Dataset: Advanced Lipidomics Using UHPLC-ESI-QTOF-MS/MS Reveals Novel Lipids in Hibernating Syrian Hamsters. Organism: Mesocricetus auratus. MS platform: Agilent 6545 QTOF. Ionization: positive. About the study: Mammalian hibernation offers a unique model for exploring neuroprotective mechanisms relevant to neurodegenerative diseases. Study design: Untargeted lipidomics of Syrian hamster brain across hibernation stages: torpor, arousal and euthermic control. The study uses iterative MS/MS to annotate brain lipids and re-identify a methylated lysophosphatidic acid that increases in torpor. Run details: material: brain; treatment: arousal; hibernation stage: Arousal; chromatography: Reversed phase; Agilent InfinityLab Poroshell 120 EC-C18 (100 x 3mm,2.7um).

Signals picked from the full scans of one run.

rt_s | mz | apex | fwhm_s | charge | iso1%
463 | 273.185 | 6.7e2 | 13 | - | -
463 | 515.348 | 6.7e2 | 54 | - | -
463 | 110.084 | 6.1e2 | 18 | - | -
463 | 708.575 | 5.7e2 | 6 | - | -
463 | 345.232 | 5.5e2 | 49 | - | -
464 | 754.619 | 3.5e3 | 7 | 1 | 54
464 | 855.493 | 1.0e3 | 23 | - | -
464 | 344.298 | 6.6e2 | 14 | - | -
464 | 175.119 | 6.4e2 | 92 | - | -
464 | 776.577 | 5.9e2 | 12 | - | -
465 | 772.629 | 3.6e3 | 8 | 1 | 57
465 | 794.612 | 2.1e3 | 10 | 1 | 45
465 | 896.550 | 1.3e3 | 9 | 1 | 58
465 | 835.525 | 1.0e3 | 6 | - | -
465 | 834.219 | 7.5e2 | 20 | 1 | 79
465 | 875.245 | 5.6e2 | 18 | 1 | 79
465 | 937.495 | 5.3e2 | 14 | - | -
466 | 785.643 | 3.3e3 | 9 | 1 | 31
466 | 726.588 | 2.7e3 | 9 | 1 | 69
466 | 858.600 | 2.6e3 | 9 | 1 | 76
466 | 922.628 | 7.9e2 | 6 | - | -
467 | 690.506 | 4.0e3 | 9 | 1 | 50
467 | 820.524 | 3.4e3 | 7 | 1 | 56
467 | 992.497 | 1.2e3 | 10 | 1 | 74
467 | 805.053 | 1.1e3 | 7 | - | -
467 | 1564.131 | 1.1e3 | 5 | 1 | 103
467 | 950.508 | 1.1e3 | 9 | 1 | 53
467 | 844.543 | 9.0e2 | 10 | - | -
467 | 916.652 | 8.9e2 | 8 | 1 | 86
467 | 1514.114 | 7.9e2 | 6 | 1 | 68
467 | 600.325 | 7.5e2 | 12 | - | -
468 | 886.554 | 3.8e3 | 9 | 1 | 57
468 | 889.529 | 2.0e3 | 9 | 1 | 51
468 | 912.548 | 2.0e3 | 9 | 1 | 41
468 | 540.304 | 1.7e3 | 9 | - | -
468 | 846.540 | 1.3e3 | 9 | 1 | 52
468 | 721.550 | 9.9e2 | 12 | 1 | 51
468 | 443.344 | 9.3e2 | 125 | - | -
468 | 712.489 | 7.8e2 | 11 | - | -
468 | 779.545 | 6.5e2 | 5 | 2 | 94
468 | 924.504 | 5.9e2 | 6 | - | -
468 | 723.512 | 5.4e2 | 14 | - | -
469 | 798.644 | 2.3e3 | 8 | 1 | 47
469 | 620.572 | 1.7e3 | 14 | 1 | 46
469 | 780.634 | 1.7e3 | 8 | 1 | 48
469 | 770.509 | 1.6e3 | 10 | 1 | 64
469 | 820.626 | 1.3e3 | 9 | 1 | 53
469 | 1572.098 | 7.0e2 | 5 | 1 | 89
470 | 728.586 | 1.0e3 | 43 | - | -
470 | 298.347 | 6.7e2 | 42 | - | -
470 | 636.577 | 6.4e2 | 30 | - | -
470 | 228.194 | 5.6e2 | 71 | - | -
471 | 922.564 | 7.1e2 | 8 | - | -
471 | 1580.067 | 5.8e2 | 6 | 1 | 90
471 | 768.551 | 5.7e2 | 5 | - | -
472 | 826.606 | 1.2e3 | 7 | 1 | 51
472 | 876.491 | 1.2e3 | 10 | 1 | 59
472 | 874.495 | 8.0e2 | 16 | - | -
472 | 919.479 | 7.9e2 | 7 | - | -
472 | 828.482 | 6.4e2 | 27 | - | -
472 | 337.146 | 5.3e2 | 67 | - | -
473 | 916.505 | 1.8e3 | 11 | 1 | 72
473 | 856.506 | 1.3e3 | 26 | 1 | 53
473 | 129.109 | 6.8e2 | 37 | - | -
473 | 132.102 | 6.7e2 | 109 | - | -
473 | 960.487 | 6.4e2 | 17 | - | -
474 | 1022.449 | 1.3e3 | 9 | 1 | 57
474 | 569.382 | 6.9e2 | 21 | - | -
474 | 204.123 | 5.7e2 | 94 | - | -
474 | 1104.450 | 5.2e2 | 7 | - | -
475 | 605.453 | 2.0e3 | 24 | - | -
475 | 794.550 | 5.6e2 | 10 | - | -
475 | 548.504 | 5.4e2 | 13 | - | -
475 | 466.368 | 5.3e2 | 72 | - | -
476 | 547.399 | 1.9e3 | 18 | 1 | 57
476 | 479.405 | 5.7e2 | 120 | - | -
477 | 445.369 | 3.8e3 | 8 | 1 | 30
477 | 654.602 | 9.1e2 | 36 | 1 | 61
477 | 178.126 | 8.3e2 | 6 | - | -
477 | 152.144 | 7.6e2 | 48 | - | -
477 | 465.332 | 5.2e2 | 30 | - | -
478 | 456.285 | 1.1e3 | 105 | - | -
478 | 912.569 | 9.3e2 | 9 | - | -
478 | 606.456 | 9.2e2 | 23 | - | -
479 | 707.542 | 1.0e3 | 9 | - | -
479 | 582.556 | 6.3e2 | 8 | - | -
479 | 822.540 | 6.3e2 | 14 | - | -
479 | 749.615 | 5.4e2 | 8 | - | -
479 | 252.159 | 5.2e2 | 13 | - | -
480 | 774.575 | 1.1e3 | 9 | 1 | 51
480 | 888.549 | 1.0e3 | 8 | 1 | 63
480 | 865.528 | 1.0e3 | 8 | - | -
480 | 916.653 | 6.8e2 | 7 | - | -
480 | 869.465 | 6.8e2 | 9 | - | -
480 | 344.299 | 6.3e2 | 40 | - | -
480 | 926.509 | 5.9e2 | 10 | 1 | 61
480 | 1498.081 | 5.5e2 | 4 | - | -
481 | 858.601 | 2.6e3 | 9 | 1 | 52
481 | 862.554 | 2.6e3 | 11 | 1 | 52
481 | 760.486 | 1.5e3 | 9 | 1 | 44
